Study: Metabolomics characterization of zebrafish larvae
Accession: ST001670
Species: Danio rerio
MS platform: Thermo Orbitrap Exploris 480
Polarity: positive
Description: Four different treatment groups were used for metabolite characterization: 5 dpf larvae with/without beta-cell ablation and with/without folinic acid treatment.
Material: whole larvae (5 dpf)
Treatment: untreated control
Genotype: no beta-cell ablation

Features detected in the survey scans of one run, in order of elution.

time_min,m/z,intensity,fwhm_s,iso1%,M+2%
9.13,276.868,4.4e5,18,-,-
9.13,498.859,3.9e5,15,-,-
9.13,744.770,3.9e5,3,-,-
9.13,420.852,3.9e5,10,-,-
9.13,714.784,3.8e5,7,-,-
9.13,408.806,3.0e5,13,-,-
9.13,430.909,2.9e5,8,-,-
9.13,83.224,2.7e5,4,-,-
9.13,736.778,2.3e5,7,-,-
9.13,793.763,2.3e5,10,-,-
9.13,317.877,2.3e5,7,-,-
9.13,413.856,2.1e5,7,-,-
9.13,338.889,2.1e5,7,-,-
9.13,843.745,1.8e5,10,-,-
9.13,788.748,1.7e5,3,-,-
9.13,234.946,1.6e5,5,-,-
9.13,572.876,1.6e5,15,-,-
9.13,866.710,1.5e5,8,-,-
9.13,690.772,1.5e5,14,-,-
9.13,234.893,1.5e5,7,-,-
9.13,702.736,1.4e5,13,-,-
9.13,332.853,1.4e5,9,-,-
9.13,732.752,1.4e5,10,-,-
9.13,446.762,1.4e5,15,-,-
9.13,814.726,1.3e5,6,-,-
9.13,332.942,1.3e5,5,-,-
9.13,280.941,1.3e5,20,-,-
9.13,308.850,1.1e5,3,-,-
9.13,77.927,1.1e5,5,-,-
9.13,434.849,1.0e5,9,-,-
9.13,865.710,7.6e4,5,-,-
9.13,508.781,7.5e4,5,-,-
9.14,206.886,5.0e5,12,-,-
9.14,432.853,2.7e5,13,-,-
9.14,236.931,2.4e5,3,-,-
9.14,759.274,1.3e5,5,-,-
9.15,841.761,1.1e5,6,-,-
9.16,402.840,6.8e5,11,-,-
9.16,894.723,2.0e5,8,-,-
9.16,208.884,1.4e5,9,-,-
9.16,857.753,1.2e5,5,-,-
9.16,672.852,1.1e5,6,-,-
9.16,91.421,8.6e4,8,-,-
9.17,696.775,7.6e5,6,66,48
9.17,826.777,6.9e5,5,-,-
9.17,306.861,6.8e5,11,-,-
9.17,568.784,5.7e5,12,-,-
9.17,794.749,4.9e5,7,60,61
9.17,812.762,4.1e5,7,-,-
9.17,358.814,3.8e5,16,-,-
9.17,652.745,3.8e5,13,-,-
9.17,750.722,3.2e5,12,35,-
9.17,584.815,3.0e5,14,22,53
9.17,319.873,3.0e5,9,-,-
9.17,570.781,3.0e5,11,-,-
9.17,611.808,2.7e5,8,-,-
9.17,404.838,2.7e5,7,-,-
9.17,848.699,2.5e5,13,-,-
9.17,488.836,2.5e5,11,-,-
9.17,334.866,2.5e5,9,-,-
9.17,892.725,2.4e5,9,-,-
9.17,80.534,2.3e5,7,-,-
9.17,456.791,2.0e5,16,-,-
9.17,742.786,1.9e5,7,-,-
9.17,474.898,1.8e5,4,-,-
9.17,792.781,1.8e5,5,-,-
9.17,163.133,1.8e5,308,-,-
9.17,506.783,1.7e5,12,-,-
9.17,693.799,1.6e5,5,-,-
9.17,686.789,1.6e5,8,-,-
9.17,883.742,1.5e5,6,88,-
9.17,77.927,1.2e5,8,-,-
9.17,700.766,1.2e5,6,-,-
9.17,362.905,1.1e5,10,-,-
9.17,172.153,1.0e5,3,-,-
9.17,731.754,8.5e4,9,-,-
9.17,78.977,8.3e4,5,-,-
9.17,79.720,7.7e4,7,-,-
9.17,730.758,7.6e4,3,-,-
9.18,518.830,7.6e5,9,-,-
9.18,486.838,7.2e5,12,-,-
9.18,315.879,6.8e5,9,-,-
9.18,136.935,6.5e5,12,-,-
9.18,609.810,5.9e5,4,-,-
9.18,708.829,5.8e5,6,17,33
9.18,862.715,5.7e5,11,38,86
9.18,136.933,5.4e5,11,-,-
9.18,400.882,4.5e5,16,-,-
9.18,745.769,3.8e5,6,50,-
9.18,83.224,3.6e5,7,-,-
9.18,738.762,3.5e5,6,-,-
9.18,192.906,3.5e5,14,-,-
9.18,376.919,3.2e5,14,-,-
9.18,806.807,3.1e5,4,-,-
9.18,739.761,3.0e5,3,-,-
9.18,834.755,2.9e5,3,-,-
9.18,334.919,2.8e5,7,-,-
9.18,780.739,2.8e5,6,-,-
9.18,785.766,2.8e5,4,-,-
9.18,236.900,2.7e5,12,-,-
